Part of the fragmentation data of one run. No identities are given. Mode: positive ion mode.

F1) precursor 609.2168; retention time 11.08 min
LARGE: 591.3826 590.4852 549.3837
MEDIUM: 592.4288 551.3469 573.4994 309.2984 435.3165 479.3437 493.3000 535.2208 524.3776 572.5363
SMALL: 520.9637 548.4876 257.0974 534.3030 449.1523

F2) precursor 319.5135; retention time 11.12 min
LARGE: 278.8201 301.2388 151.0555 191.0302 302.2279 122.9731 257.1837 205.1993
MEDIUM: 137.0586 260.0333 127.0255 273.1860 287.1008 179.0627 259.2142 223.0811 192.1140 199.1088

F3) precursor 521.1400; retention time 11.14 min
LARGE: 504.9926
MEDIUM: 283.0154 281.0227 503.4543
SMALL: 282.0327 299.0412 301.0056 502.5108 300.0826 417.1121 461.4455 416.0227 264.2458

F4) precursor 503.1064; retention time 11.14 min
LARGE: 149.0448 281.0511 299.0616 415.0367 344.9764
MEDIUM: 221.0843 326.9658 147.0656 341.0176 359.0285 167.0556
SMALL: 239.0948 399.0050

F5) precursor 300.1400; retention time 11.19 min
LARGE: 282.2176 283.2032 241.1140 212.0593 153.0088 254.1333 255.1379
MEDIUM: 255.9524 222.1333 227.0596 259.1406 198.8181 105.9658 168.0688 81.0249 165.0343 284.1028 179.9499

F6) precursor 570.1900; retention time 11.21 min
LARGE: 521.0380 477.3513 478.3312
MEDIUM: 476.3597 339.2406 338.2992 373.1202 552.3513 551.4626 553.3333 340.2384 431.3693
SMALL: 371.0269 372.0899 519.9093 430.3395 463.4867 459.2893

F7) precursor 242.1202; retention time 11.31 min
LARGE: 224.1722 182.1640
MEDIUM: 225.1840 231.9968 206.1494
SMALL: 195.2296 98.0331 186.1581 141.1447 213.1365 160.1178 183.0302 153.0968 130.1301 200.8787 199.8278 106.0380 159.0553

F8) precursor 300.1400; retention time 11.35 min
LARGE: 283.1754 282.2402
MEDIUM: 198.8482 240.1112 168.0630 258.9933 265.2415 257.9511 237.1009 255.2996 264.1720 268.0995 132.1131 284.8101 241.1129 241.9561
SMALL: 152.0867 205.0826

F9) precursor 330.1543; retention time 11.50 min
LARGE: 207.0774 313.2355 185.9859
MEDIUM: 268.2531 272.1752 312.1864
SMALL: 270.0990 145.0838 311.0956 258.0725 255.9301 123.9981 169.2058 321.0245 183.9726 269.2158 206.0915 271.1607

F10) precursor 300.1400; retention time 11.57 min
LARGE: 283.2272 282.2615 254.2546 240.2202
MEDIUM: 258.1172 241.9357 264.1992 265.2540 194.1370
SMALL: 204.2545 101.1246 236.1476 109.1198 169.0222 277.1434 258.9510 256.1163 112.0937

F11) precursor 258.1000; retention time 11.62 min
LARGE: 241.1716 240.1589 199.0992
MEDIUM: 198.2301 214.2172 190.0102
SMALL: 145.0924 221.9777 194.1643 104.1105 211.2151 212.0717 186.1961 216.2414 105.9759 97.1084 176.1178 195.2475

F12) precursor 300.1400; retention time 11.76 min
LARGE: 283.1288 282.2213 272.2649 152.1573
MEDIUM: 131.8679 123.1193 280.9233 265.2608 242.2250 264.3292 181.0498 240.0926 244.2851 113.1162
SMALL: 266.1856 259.0982 211.2645 169.9288

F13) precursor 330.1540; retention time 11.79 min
LARGE: 207.0569 268.2300 186.0259
MEDIUM: 313.1558 272.1872
SMALL: 269.2204 312.2124 145.0218 258.2374 270.0679 187.0930 256.1524 169.1804 295.2113 198.0182 243.1461 302.9493 266.1835

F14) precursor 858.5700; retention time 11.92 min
LARGE: 840.7086 773.2677 798.5584 839.5306 670.4137 605.5812 827.7870
MEDIUM: 761.4410 802.5794 791.9576 652.0497 737.1169 586.2221 826.8273 801.8912 823.6827 785.6006 497.4135

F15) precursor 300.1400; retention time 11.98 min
LARGE: 283.3100
MEDIUM: 225.2471 272.9226 113.9262 225.8829 258.1707
SMALL: 242.0541 124.1463 272.3017 143.0258 107.0635 284.1967 213.1349 90.0866 243.1747 122.9205 214.9514 140.9380

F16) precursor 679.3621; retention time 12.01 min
LARGE: 662.5181 661.5165 619.3466 543.1366 645.3578 449.3625 643.5654
MEDIUM: 561.0826 347.2127 549.3174 605.3879 297.0708 641.4485 474.7886 579.6758 621.3817 617.1304 400.2180

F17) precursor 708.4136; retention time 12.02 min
LARGE: 621.2284
MEDIUM: 690.5854
SMALL: 648.3027 645.3403 689.9545 623.4091 622.6931 672.5422 183.9662 650.3512 435.2894 385.2738 673.5724 644.4500 626.3542 452.2623

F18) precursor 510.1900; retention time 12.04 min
LARGE: 237.0794 239.0759 238.0800
MEDIUM: 223.0520 453.1234
SMALL: 510.1892 454.1245 224.0553 279.1143 313.0951 297.1261 280.1178 163.0608 241.0631

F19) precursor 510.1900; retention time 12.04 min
LARGE: 461.0592
MEDIUM: 237.0728 239.0988
SMALL: 453.1071 238.0847 454.1037 313.1033

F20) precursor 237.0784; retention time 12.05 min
LARGE: 164.0902 132.8329 201.0074 160.0739 112.9818 73.1033 195.1336 176.9601 125.1414 192.1554 88.9519
MEDIUM: 161.9742 123.0288

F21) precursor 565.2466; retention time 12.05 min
LARGE: 509.1322
MEDIUM: 335.1608 271.1850
SMALL: 453.0798 279.0953 215.0977 241.1984

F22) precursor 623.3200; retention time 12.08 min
LARGE: 623.3173 434.1573 433.1543
MEDIUM: 435.1595
SMALL: 147.1169 377.0916 244.9976 378.0952 295.1100 148.1202 296.1128 321.0289 566.2527 189.1640 239.0469 279.1155 190.1675 510.1902

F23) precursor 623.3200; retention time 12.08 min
LARGE: 567.1747 434.0727 566.2371 433.0659 510.1353 511.1095
MEDIUM: 272.2184 336.1299 435.0919 271.1067 454.1311
SMALL: 376.9983 337.1698 280.0692 565.2495 509.0745 273.1566 279.0450

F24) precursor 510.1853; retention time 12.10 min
LARGE: 239.0757 237.0791 238.0795
MEDIUM: 240.0768 241.0723
SMALL: 313.0954

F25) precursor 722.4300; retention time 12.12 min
LARGE: 705.5239
MEDIUM: 704.4006 662.3646 687.5634 661.2811 637.3010 601.2565 659.2219 619.0540 663.5270
SMALL: 640.0504 646.5131 327.1717 676.2491 664.3997 387.3798 576.9427 264.9112

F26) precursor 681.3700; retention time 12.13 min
LARGE: 622.4016 621.3779 500.4976
MEDIUM: 663.4499 262.2835 596.1484 625.2805 673.0534 385.1763 623.3740 501.4916 551.2868
SMALL: 561.4229 664.3694 645.4425 654.4684 602.4669 662.7902

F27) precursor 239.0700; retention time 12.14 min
LARGE: 180.9679 221.2804 177.0468 89.0321 133.1237
MEDIUM: 209.1499 207.1369 163.1367
SMALL: 165.0586 115.1320 212.1012 159.0201

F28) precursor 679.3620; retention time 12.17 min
LARGE: 661.4666 662.4448 505.4225
MEDIUM: 660.6863 623.2378 535.4421 653.1143 585.3436 616.0101 197.0952 487.4831 477.5009 642.7919 495.1685 547.5641 632.3674 621.3794
SMALL: 395.3083

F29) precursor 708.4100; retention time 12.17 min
LARGE: 621.2681 623.5737
MEDIUM: 690.9135 689.6337 699.6915 643.3489 295.1677
SMALL: 691.5652 610.5473 660.2983 482.0490 267.1319 649.3875 294.2450 662.7499 533.7673 629.4879 647.1671

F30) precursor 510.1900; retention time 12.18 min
LARGE: 237.0793 239.0757 238.0798
SMALL: 313.0942 223.0521 510.1907

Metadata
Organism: Homo sapiens
MS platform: LTQ Velos ETD
Material: blood plasma
Clinical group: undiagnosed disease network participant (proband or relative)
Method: LC-MS/MS lipidomics positive mode
Title: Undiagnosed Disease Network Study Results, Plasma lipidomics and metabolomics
